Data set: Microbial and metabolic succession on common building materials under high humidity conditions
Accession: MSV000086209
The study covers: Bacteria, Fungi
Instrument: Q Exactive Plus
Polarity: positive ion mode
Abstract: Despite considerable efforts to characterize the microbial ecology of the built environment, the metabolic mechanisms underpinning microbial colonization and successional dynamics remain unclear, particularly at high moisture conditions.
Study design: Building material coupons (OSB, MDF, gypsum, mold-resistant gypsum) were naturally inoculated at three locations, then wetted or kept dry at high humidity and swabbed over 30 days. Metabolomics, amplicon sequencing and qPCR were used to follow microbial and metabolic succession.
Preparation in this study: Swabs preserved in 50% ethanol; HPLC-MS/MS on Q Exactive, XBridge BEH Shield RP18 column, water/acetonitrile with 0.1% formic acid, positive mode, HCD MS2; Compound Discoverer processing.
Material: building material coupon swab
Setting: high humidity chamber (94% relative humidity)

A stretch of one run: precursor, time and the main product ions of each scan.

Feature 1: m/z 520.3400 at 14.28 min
STRONG (above 30% of base peak): [86.0981 104.1088 125.0016 184.0756]
MEDIUM (5-30%): [60.0822 73.0482]
WEAK (below 5%): [75.0277 89.0610 98.9856 149.0476 206.9872 208.9759 220.7530 223.9390]

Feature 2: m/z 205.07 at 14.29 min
STRONG (above 30% of base peak): [149.0252]
MEDIUM (5-30%): [57.0715 85.0301 121.0303]
WEAK (below 5%): [53.0035 65.0402 67.0558 72.8790 81.0718 87.0458 89.9763 95.0873 149.0986 150.0293 172.1718]

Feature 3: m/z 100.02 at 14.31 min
STRONG (above 30% of base peak): [55.0558 58.0668 69.0352 81.0716 83.0872]
MEDIUM (5-30%): [53.0400 59.0505 70.0386 71.0508 79.0557 82.0748 83.0510]
WEAK (below 5%): [55.0193 58.0302 71.0143 81.0351]

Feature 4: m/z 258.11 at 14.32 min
STRONG (above 30% of base peak): [75.0278 104.1088]
MEDIUM (5-30%): [57.0714 67.0556 76.0408 81.0715 86.0983 89.9721 113.8706 125.0016 166.1923 193.1850 226.1849 258.1136]
WEAK (below 5%): [53.0038 60.0824 72.8776 95.0872 105.0360]

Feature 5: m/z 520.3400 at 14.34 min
STRONG (above 30% of base peak): [86.0981 104.1088 184.0755]
MEDIUM (5-30%): [60.0824 73.0486 125.0014]
WEAK (below 5%): [67.0560 72.8816 74.0981 81.0715 101.0994 103.9697 149.0449 392.9052]

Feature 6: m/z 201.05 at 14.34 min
STRONG (above 30% of base peak): [81.0716 88.0774 102.0933 108.0461]
MEDIUM (5-30%): [55.0558 57.0714 67.0560 69.0715 70.0749 71.0510 72.0460 74.0616 81.0045 85.0668 89.0804 95.0873 98.9861 104.0415 145.1031 173.0608]

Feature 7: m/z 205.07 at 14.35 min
STRONG (above 30% of base peak): [149.0253]
MEDIUM (5-30%): [57.0715 85.0302 121.0306]
WEAK (below 5%): [65.0401 67.0558 72.8815 79.0559 81.0353 81.0716 91.0558 93.0718 95.0870 107.0878 109.1034 121.0667 135.1187 150.0284]

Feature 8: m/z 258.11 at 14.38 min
STRONG (above 30% of base peak): [75.0278 76.0410 104.1087]
MEDIUM (5-30%): [57.0714 62.9920 67.0557 72.8784 72.8821 81.0715 86.0983 93.0382 95.0869 125.0019 136.0866 192.2259 193.1483 217.0535 236.2561 258.1137]

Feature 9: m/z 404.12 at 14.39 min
STRONG (above 30% of base peak): [149.0468 151.0260]
MEDIUM (5-30%): [150.0467 151.0443 152.0260 153.0234 167.0577 360.2403 361.2432 362.2434]
WEAK (below 5%): [73.0484 80.9645 113.8776 166.0727 169.0377 170.0378]

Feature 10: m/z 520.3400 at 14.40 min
STRONG (above 30% of base peak): [86.0983 104.1087 184.0753]
MEDIUM (5-30%): [60.0823 67.0560 73.0484 125.0017 149.0472 230.9388 449.1087]
WEAK (below 5%): [51.0579 72.8791 81.0714 95.1292 193.1565 207.1319 326.0063 466.3233]

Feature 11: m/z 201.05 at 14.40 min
STRONG (above 30% of base peak): [88.0773 108.0460]
MEDIUM (5-30%): [55.0557 57.0353 57.0712 67.0559 69.0715 71.0510 72.0458 72.8822 80.0511 81.0717 93.0719 95.0875 102.0936 113.8755 131.8718 145.0667 157.9586]

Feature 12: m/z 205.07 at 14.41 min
STRONG (above 30% of base peak): [149.0253]
MEDIUM (5-30%): [57.0714 85.0301 107.0872 121.0303]
WEAK (below 5%): [65.0401 72.8801 79.0557 80.9400 91.0564 93.0721 109.0455 113.8784 150.0295]

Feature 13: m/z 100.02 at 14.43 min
STRONG (above 30% of base peak): [55.0558 58.0668 69.0352 81.0717 83.0508 83.0873]
MEDIUM (5-30%): [53.0400 59.0506 70.0383 71.0507 79.0558]
WEAK (below 5%): [55.0194 57.0349 58.0303 82.0749 89.9747]

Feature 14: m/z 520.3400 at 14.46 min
STRONG (above 30% of base peak): [86.0981 104.1088 184.0757]
MEDIUM (5-30%): [60.0822 67.0557 72.8810 73.0485 74.0982 77.0554 89.9768 125.0019 142.1020 149.0465 253.0740 299.0613]
WEAK (below 5%): [61.0845 98.9860]

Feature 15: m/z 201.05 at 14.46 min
STRONG (above 30% of base peak): [88.0773 108.0460]
MEDIUM (5-30%): [55.0558 57.0714 67.0556 69.0715 70.0748 72.8828 74.0615 80.0509 80.9335 81.0718 89.0815 95.0872 98.9857 102.0933 105.0730 113.8781 124.8951 127.1115 145.0666 168.1053]

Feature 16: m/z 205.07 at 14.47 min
STRONG (above 30% of base peak): [149.0253]
MEDIUM (5-30%): [57.0715 85.0299 121.0301 150.0288]
WEAK (below 5%): [65.0401 131.0868 159.9479 192.1149]

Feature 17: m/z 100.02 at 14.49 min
STRONG (above 30% of base peak): [55.0558 58.0668 69.0352 81.0716 83.0873]
MEDIUM (5-30%): [59.0506 70.0383 71.0507 79.0559 83.0509]
WEAK (below 5%): [53.0401 55.0194 57.0349 59.0698]

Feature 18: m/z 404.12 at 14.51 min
STRONG (above 30% of base peak): [149.0469 150.0466 151.0259 361.2441]
MEDIUM (5-30%): [151.0437 152.0266 153.0231 167.0579 169.0376 360.2429 362.2416]
WEAK (below 5%): [72.8804 80.8796 90.1124 104.0287 193.1828 201.9254 395.3004]

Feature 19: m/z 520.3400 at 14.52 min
STRONG (above 30% of base peak): [86.0982 104.1088 184.0757]
MEDIUM (5-30%): [60.0824 71.0747 73.0485 75.0279 125.0026 149.0475 424.7096 429.2527]

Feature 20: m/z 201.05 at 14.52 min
STRONG (above 30% of base peak): [55.0557 57.0715 88.0775 95.0874 108.0464]
MEDIUM (5-30%): [67.0558 73.9639 80.9424 81.0716 89.9746 109.8643 113.8733 114.9896 138.0961 139.9301]

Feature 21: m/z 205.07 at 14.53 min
STRONG (above 30% of base peak): [149.0254]
MEDIUM (5-30%): [57.0713 85.0300 121.0303 138.0577]
WEAK (below 5%): [56.0620 72.8818 80.8925 89.9767 97.0104 113.8753 116.0293]

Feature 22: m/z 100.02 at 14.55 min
STRONG (above 30% of base peak): [55.0558 69.0352 81.0716 83.0873]
MEDIUM (5-30%): [53.0400 58.0667 59.0506 70.0386 71.0507 79.0560 83.0508]
WEAK (below 5%): [57.0350 89.9776]

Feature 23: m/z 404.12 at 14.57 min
STRONG (above 30% of base peak): [149.0469 151.0260 361.2435]
MEDIUM (5-30%): [150.0466 151.0441 152.0264 153.0231 167.0579 169.0373 360.2410 362.2411]
WEAK (below 5%): [72.8806 80.9928 89.9741 104.0194 113.8759 360.8543]

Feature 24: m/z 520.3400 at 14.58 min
STRONG (above 30% of base peak): [86.0980 104.1090 125.0016 184.0756]
MEDIUM (5-30%): [59.9343 60.0821 72.8795 73.0483 75.0276 89.9750 113.8748 455.5005 496.8914]
WEAK (below 5%): [67.0559]

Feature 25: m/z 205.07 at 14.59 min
STRONG (above 30% of base peak): [149.0251]
MEDIUM (5-30%): [57.0712 85.0299 121.0302 162.1017]
WEAK (below 5%): [62.9302 63.0169 72.8826 80.8992 89.9769 91.0553 113.8750 131.0856 150.0276 161.0538 193.2270]

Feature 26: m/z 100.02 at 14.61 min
STRONG (above 30% of base peak): [55.0559 69.0352 81.0717 83.0874]
MEDIUM (5-30%): [53.0402 55.0194 57.0351 58.0667 59.0507 70.0386 71.0508 79.0563 83.0510]
WEAK (below 5%): [73.0300 80.9842 82.0747 89.9758]

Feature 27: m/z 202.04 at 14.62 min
STRONG (above 30% of base peak): [161.0982]
MEDIUM (5-30%): [105.0721 108.0469 113.8782 146.0750]
WEAK (below 5%): [63.0528 72.8792 103.9344 110.0193 156.9019]

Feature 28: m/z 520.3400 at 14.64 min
STRONG (above 30% of base peak): [86.0982 104.1087 184.0755]
MEDIUM (5-30%): [60.0824 73.0484 113.8781 125.0020 149.0471 214.8282 287.1162 449.2285 456.7853]

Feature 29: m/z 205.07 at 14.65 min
STRONG (above 30% of base peak): [149.0252]
MEDIUM (5-30%): [57.0714 85.0300 89.9792 162.1025]
WEAK (below 5%): [60.0573 62.0665 67.0221 115.1322 152.8783]

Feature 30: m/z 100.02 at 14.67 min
STRONG (above 30% of base peak): [55.0559 58.0666 69.0352 81.0716 83.0872]
MEDIUM (5-30%): [50.0657 53.0401 69.9232 70.0385 72.8793 79.0561 82.0746 83.0508 89.9759]

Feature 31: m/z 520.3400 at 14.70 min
STRONG (above 30% of base peak): [86.0983 104.1086 184.0750]
MEDIUM (5-30%): [59.0416 60.0823 73.0483 80.9777 89.9791 113.8773 125.0019 133.0874 149.0467 218.7663 369.1299]
WEAK (below 5%): [50.0753]

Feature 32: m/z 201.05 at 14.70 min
STRONG (above 30% of base peak): [57.0713 88.0773]
MEDIUM (5-30%): [55.0557 69.0717 71.0872 72.8804 74.0616 80.9285 89.9321 89.9805 95.0873 98.9861 102.0934 108.0463 113.8808 188.9405]

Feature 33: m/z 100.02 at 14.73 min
STRONG (above 30% of base peak): [55.0558 69.0352 81.0716 83.0873]
MEDIUM (5-30%): [53.0401 58.0666 71.0509 72.8804 83.0507 96.1149]
WEAK (below 5%): [59.0507 70.0388]

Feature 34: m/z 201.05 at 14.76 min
STRONG (above 30% of base peak): [60.0554 88.0771 98.9855 102.0934 113.8739 192.8496]

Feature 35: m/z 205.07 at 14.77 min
STRONG (above 30% of base peak): [149.0252]
MEDIUM (5-30%): [53.9620 57.0715 72.8834 85.0300 89.9792 90.9252 113.8787 121.0305 193.2129]

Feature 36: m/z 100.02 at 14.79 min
STRONG (above 30% of base peak): [55.0558 58.0665 69.0352 81.0715 83.0507 83.0873]
MEDIUM (5-30%): [59.0506 61.9497 71.0143 71.0509 79.0560 98.1363]

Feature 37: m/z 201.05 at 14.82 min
STRONG (above 30% of base peak): [88.0774]
MEDIUM (5-30%): [57.0714 61.9124 74.0616 75.0080 80.9342 102.0933 108.0469 152.8304 152.8449 168.1024]

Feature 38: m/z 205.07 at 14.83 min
STRONG (above 30% of base peak): [149.0252]
MEDIUM (5-30%): [55.0168 57.0714 72.8781 85.0301 88.9651 89.9726 113.8706 163.1551]

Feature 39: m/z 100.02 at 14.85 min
STRONG (above 30% of base peak): [55.0558 69.0352 83.0871]
MEDIUM (5-30%): [58.0667 70.0385 71.0508 81.0716 83.0508]
WEAK (below 5%): [53.0402 55.0193 59.0507 63.0719 79.0559 80.9810 82.0748 82.8790]

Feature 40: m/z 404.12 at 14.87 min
STRONG (above 30% of base peak): [149.0468 151.0261]
MEDIUM (5-30%): [150.0462 151.0441 152.0264 167.0576 169.0370 360.2411 361.2436]
WEAK (below 5%): [72.8792 73.0486 89.9762 113.8780 153.0224 246.3066 254.8028 313.9673 353.7719 362.1262 362.2387]

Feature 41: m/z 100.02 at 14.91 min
STRONG (above 30% of base peak): [55.0558 69.0351 81.0716 83.0873]
MEDIUM (5-30%): [53.0401 58.0666 59.0506 70.0385 71.0508 79.0558 83.0509]
WEAK (below 5%): [57.0351 72.0822]

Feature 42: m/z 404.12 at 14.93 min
STRONG (above 30% of base peak): [149.0468 151.0260]
MEDIUM (5-30%): [150.0461 151.0441 152.0259 153.0229 167.0574 169.0368 360.2416 361.2433]
WEAK (below 5%): [68.0287 73.0483 109.8665 113.8752 113.9857 133.0154 168.0579 219.2505 221.0463 239.9043 355.7027]

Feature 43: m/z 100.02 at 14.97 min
STRONG (above 30% of base peak): [55.0559 69.0352 81.0716 83.0873]
MEDIUM (5-30%): [53.0401 58.0666 59.0508 70.0386 71.0508 79.0557 80.9614 82.0752 83.0510 89.9768]
WEAK (below 5%): [83.9408]

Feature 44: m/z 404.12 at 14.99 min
STRONG (above 30% of base peak): [149.0469 151.0262 360.2408 361.2431]
MEDIUM (5-30%): [150.0464 151.0438 152.0261 167.0580 169.0371 362.2415]
WEAK (below 5%): [72.8824 89.9751 113.8774 125.8403 153.0233 165.9183 170.9846]

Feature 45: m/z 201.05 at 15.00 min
STRONG (above 30% of base peak): [88.0774 102.0933]
MEDIUM (5-30%): [57.0714 67.0555 69.0713 80.9305 113.8762 118.0014]
